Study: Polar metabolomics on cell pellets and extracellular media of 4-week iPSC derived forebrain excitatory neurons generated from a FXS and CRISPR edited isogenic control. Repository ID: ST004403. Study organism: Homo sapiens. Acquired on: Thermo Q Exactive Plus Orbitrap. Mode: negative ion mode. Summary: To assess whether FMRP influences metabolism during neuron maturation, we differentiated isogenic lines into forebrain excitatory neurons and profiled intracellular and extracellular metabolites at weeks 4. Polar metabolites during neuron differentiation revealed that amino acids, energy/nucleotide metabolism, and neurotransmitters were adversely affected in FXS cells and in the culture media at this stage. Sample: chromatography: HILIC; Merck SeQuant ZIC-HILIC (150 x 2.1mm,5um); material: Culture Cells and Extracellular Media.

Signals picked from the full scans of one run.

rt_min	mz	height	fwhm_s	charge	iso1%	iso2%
7.03	80.010	8.6e4	23	-	-	-
7.03	120.066	7.7e4	11	-	-	-
7.03	344.046	7.7e4	9	-	-	-
7.05	123.030	1.1e5	17	-	-	-
7.05	84.019	1.1e5	9	-	-	-
7.05	168.077	1.0e5	19	-	-	-
7.05	76.987	1.0e5	9	-	-	-
7.05	97.003	9.8e4	16	-	-	-
7.05	222.098	9.3e4	5	-	-	-
7.08	94.003	2.5e5	16	-	-	-
7.08	76.003	1.5e5	6	-	-	-
7.08	90.970	1.4e5	23	-	-	-
7.08	79.029	1.2e5	20	-	-	-
7.08	74.992	1.2e5	26	-	-	-
7.08	94.040	1.0e5	17	-	-	-
7.08	72.008	8.9e4	30	-	-	-
7.08	164.115	7.8e4	16	-	-	-
7.10	154.946	6.1e5	9	-	-	-
7.10	173.957	2.0e5	9	-	-	-
7.10	174.954	1.2e5	10	-	-	-
7.10	116.927	9.9e4	13	-	-	-
7.10	135.970	9.0e4	27	-	-	-
7.12	162.959	2.3e5	10	-	-	-
7.12	228.932	1.3e5	7	-	-	-
7.12	167.020	1.0e5	9	-	-	-
7.12	122.966	9.2e4	9	-	-	-
7.12	194.939	8.9e4	10	-	-	-
7.15	164.038	1.6e5	12	-	-	-
7.20	330.862	9.7e4	6	-	-	-
7.20	254.882	2.6e5	8	-	-	-
7.20	252.884	2.5e5	8	-	-	-
7.22	138.874	2.1e5	10	-	-	-
7.22	167.834	1.0e5	17	-	-	-
7.22	274.058	9.6e4	12	-	-	-
7.22	171.831	8.6e4	7	-	-	-
7.25	136.876	2.4e5	12	-	-	-
7.25	134.864	1.3e5	22	-	-	-
7.25	140.872	1.0e5	9	-	-	-
7.25	170.832	9.2e4	9	-	-	-
7.27	132.867	2.6e5	24	-	-	-
